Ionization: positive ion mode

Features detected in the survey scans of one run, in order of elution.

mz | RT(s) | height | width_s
241.900 | 569 | 1.4e1 | 6
186.935 | 569 | 1.1e1 | 8
147.944 | 570 | 2.1e1 | 15
143.003 | 570 | 1.9e1 | 22
161.978 | 570 | 6.1e0 | 10
243.898 | 571 | 2.9e1 | 10
100.968 | 572 | 1.9e1 | 12
313.921 | 572 | 8.6e0 | 9
259.878 | 572 | 7.8e0 | 7
153.970 | 573 | 1.5e1 | 18
181.940 | 573 | 1.4e1 | 12
183.939 | 573 | 1.2e1 | 7
181.935 | 574 | 9.1e0 | 8
128.044 | 574 | 8.1e0 | 4
114.977 | 575 | 2.1e1 | 11
124.967 | 576 | 1.4e1 | 15
302.882 | 576 | 1.1e1 | 9
150.002 | 576 | 9.1e0 | 14
158.009 | 577 | 1.1e1 | 21
141.996 | 579 | 1.8e1 | 10
245.896 | 581 | 1.4e1 | 29
100.399 | 581 | 4.0e0 | 10
140.960 | 583 | 2.9e1 | 17
112.523 | 583 | 9.1e0 | 10
101.076 | 583 | 8.1e0 | 10
314.936 | 585 | 3.9e0 | 11
243.903 | 586 | 2.7e1 | 14
100.092 | 586 | 1.2e1 | 7
298.095 | 586 | 6.1e0 | 6
285.875 | 586 | 4.1e0 | 9
135.981 | 587 | 1.7e1 | 6
103.970 | 587 | 1.1e1 | 12
114.967 | 588 | 1.8e1 | 9
391.311 | 588 | 1.2e1 | 17
174.969 | 588 | 7.1e0 | 14
140.963 | 589 | 3.3e1 | 7
135.979 | 589 | 1.5e1 | 6
182.980 | 591 | 2.2e1 | 11
185.933 | 591 | 1.7e1 | 8
181.939 | 591 | 1.6e1 | 10
117.939 | 591 | 1.1e1 | 16
112.526 | 592 | 6.1e0 | 6
211.445 | 592 | 6.1e0 | 8
106.526 | 592 | 4.1e0 | 8
135.936 | 592 | 4.1e0 | 17
406.828 | 592 | 3.0e0 | 11
185.937 | 593 | 2.1e1 | 12
236.966 | 593 | 7.1e0 | 8
260.903 | 593 | 7.1e0 | 5
111.527 | 594 | 1.7e1 | 7
113.024 | 594 | 9.1e0 | 5
110.024 | 594 | 8.0e0 | 10
109.520 | 594 | 7.1e0 | 13
121.112 | 594 | 5.9e0 | 7
183.094 | 594 | 5.1e0 | 7
215.903 | 594 | 4.1e0 | 8
112.967 | 595 | 2.0e1 | 24
100.969 | 595 | 1.8e1 | 12
102.515 | 595 | 1.8e1 | 21
241.898 | 595 | 1.6e1 | 18
102.015 | 595 | 4.6e0 | 8
143.001 | 596 | 2.0e1 | 18
245.902 | 596 | 1.3e1 | 7
151.086 | 597 | 3.0e0 | 11
187.939 | 599 | 2.7e1 | 11
291.905 | 599 | 1.3e1 | 9
101.079 | 599 | 1.3e1 | 12
119.963 | 599 | 1.1e1 | 11
100.261 | 599 | 4.3e0 | 6
108.523 | 600 | 1.4e1 | 20
128.040 | 600 | 1.1e1 | 6
111.125 | 600 | 1.1e1 | 12
141.995 | 601 | 2.0e1 | 6
119.967 | 601 | 1.0e1 | 15
126.974 | 601 | 9.1e0 | 11
313.916 | 601 | 9.1e0 | 14
179.084 | 601 | 5.1e0 | 7
186.971 | 602 | 2.9e1 | 7
149.942 | 602 | 1.5e1 | 10
267.915 | 602 | 9.1e0 | 19
243.900 | 603 | 3.0e1 | 5
153.137 | 603 | 1.5e1 | 22
129.135 | 603 | 1.0e1 | 6
174.972 | 603 | 9.1e0 | 10
211.444 | 603 | 4.4e0 | 9
125.977 | 604 | 2.0e1 | 7
183.934 | 604 | 9.1e0 | 9
186.998 | 605 | 1.7e1 | 5
189.940 | 605 | 1.1e1 | 7
116.980 | 606 | 1.4e1 | 9
182.975 | 607 | 2.4e1 | 59
100.966 | 607 | 2.0e1 | 7
184.936 | 607 | 1.9e1 | 24
113.024 | 608 | 1.1e1 | 9
155.982 | 608 | 7.1e0 | 12
221.096 | 608 | 4.1e0 | 9
101.139 | 608 | 3.0e0 | 12
130.976 | 609 | 1.0e1 | 11
299.907 | 609 | 6.1e0 | 8
116.976 | 610 | 1.1e1 | 6
306.907 | 610 | 9.1e0 | 8
125.971 | 611 | 1.8e1 | 5
153.968 | 611 | 1.6e1 | 15
112.970 | 611 | 1.4e1 | 14
110.984 | 611 | 1.0e1 | 12
260.906 | 611 | 9.1e0 | 5
103.970 | 611 | 9.1e0 | 8
101.080 | 612 | 1.3e1 | 14
102.970 | 612 | 4.1e0 | 5
154.978 | 613 | 2.2e1 | 18
149.944 | 613 | 1.6e1 | 16
192.196 | 614 | 2.6e1 | 11
181.939 | 614 | 1.5e1 | 6
297.106 | 614 | 1.2e1 | 14
149.141 | 615 | 2.2e1 | 12
153.140 | 615 | 1.9e1 | 8
153.971 | 615 | 1.7e1 | 16
109.108 | 615 | 1.5e1 | 7
419.204 | 615 | 1.5e1 | 9
124.967 | 615 | 1.3e1 | 5
107.093 | 615 | 1.3e1 | 16
158.017 | 615 | 9.1e0 | 10
100.460 | 615 | 5.2e0 | 10
337.255 | 616 | 3.2e1 | 5
163.000 | 616 | 3.1e1 | 6
254.239 | 616 | 2.5e1 | 12
125.975 | 616 | 2.1e1 | 10
107.095 | 616 | 1.9e1 | 10
185.935 | 616 | 1.8e1 | 19
111.126 | 616 | 1.7e1 | 10
368.199 | 616 | 5.3e0 | 7
123.121 | 616 | 5.1e0 | 7
100.177 | 616 | 4.1e0 | 6
153.137 | 617 | 2.8e1 | 12
121.110 | 617 | 2.2e1 | 17
135.983 | 617 | 1.6e1 | 13
159.982 | 617 | 1.3e1 | 17
164.995 | 617 | 1.1e1 | 14
250.873 | 617 | 1.1e1 | 5
118.968 | 617 | 1.0e1 | 13
199.181 | 617 | 8.1e0 | 8
106.910 | 617 | 4.1e0 | 5
102.963 | 617 | 3.0e0 | 4
119.965 | 619 | 1.4e1 | 16
106.526 | 619 | 5.1e0 | 10
266.905 | 619 | 4.1e0 | 7
381.278 | 620 | 1.8e1 | 5
516.291 | 620 | 1.3e1 | 6
181.935 | 620 | 1.2e1 | 5
101.076 | 620 | 1.1e1 | 20
151.108 | 621 | 2.2e1 | 12
100.966 | 622 | 1.3e1 | 11
392.330 | 622 | 6.1e0 | 7
377.331 | 623 | 1.8e1 | 11
136.127 | 623 | 9.8e0 | 7
244.905 | 623 | 6.1e0 | 14
341.284 | 624 | 1.9e1 | 5
112.964 | 624 | 1.7e1 | 6
430.220 | 624 | 6.0e0 | 5
155.978 | 624 | 5.1e0 | 5
197.169 | 625 | 6.1e0 | 7
187.936 | 627 | 3.1e1 | 19
245.892 | 627 | 1.2e1 | 6
102.973 | 627 | 4.5e0 | 7
243.899 | 628 | 3.1e1 | 33
101.081 | 628 | 1.4e1 | 20
109.977 | 628 | 1.2e1 | 13
313.921 | 628 | 8.1e0 | 14
106.916 | 628 | 5.1e0 | 6
170.110 | 628 | 3.0e0 | 8
291.903 | 629 | 1.0e1 | 12
461.267 | 629 | 5.1e0 | 5
147.946 | 631 | 2.0e1 | 8
128.961 | 631 | 1.5e1 | 5
119.970 | 631 | 1.2e1 | 5
130.978 | 631 | 1.1e1 | 9
183.981 | 631 | 5.1e0 | 8
179.001 | 632 | 1.9e1 | 15
109.520 | 632 | 5.1e0 | 22
111.528 | 633 | 2.0e1 | 10
224.006 | 633 | 8.1e0 | 14
100.934 | 633 | 5.2e0 | 12
128.038 | 634 | 7.1e0 | 13
259.865 | 635 | 8.6e0 | 5
209.204 | 635 | 4.1e0 | 8
241.898 | 636 | 1.8e1 | 22
112.968 | 636 | 1.5e1 | 11
130.975 | 636 | 8.1e0 | 11
252.873 | 636 | 7.7e0 | 20
140.000 | 637 | 2.9e1 | 9
262.882 | 637 | 6.1e0 | 9
189.946 | 638 | 9.1e0 | 6
102.016 | 638 | 6.1e0 | 4
100.090 | 638 | 5.1e0 | 9
135.981 | 640 | 2.1e1 | 15
154.979 | 641 | 2.2e1 | 14
133.937 | 641 | 8.1e0 | 8
119.969 | 643 | 1.3e1 | 7
110.983 | 643 | 8.1e0 | 11
158.011 | 643 | 8.1e0 | 9
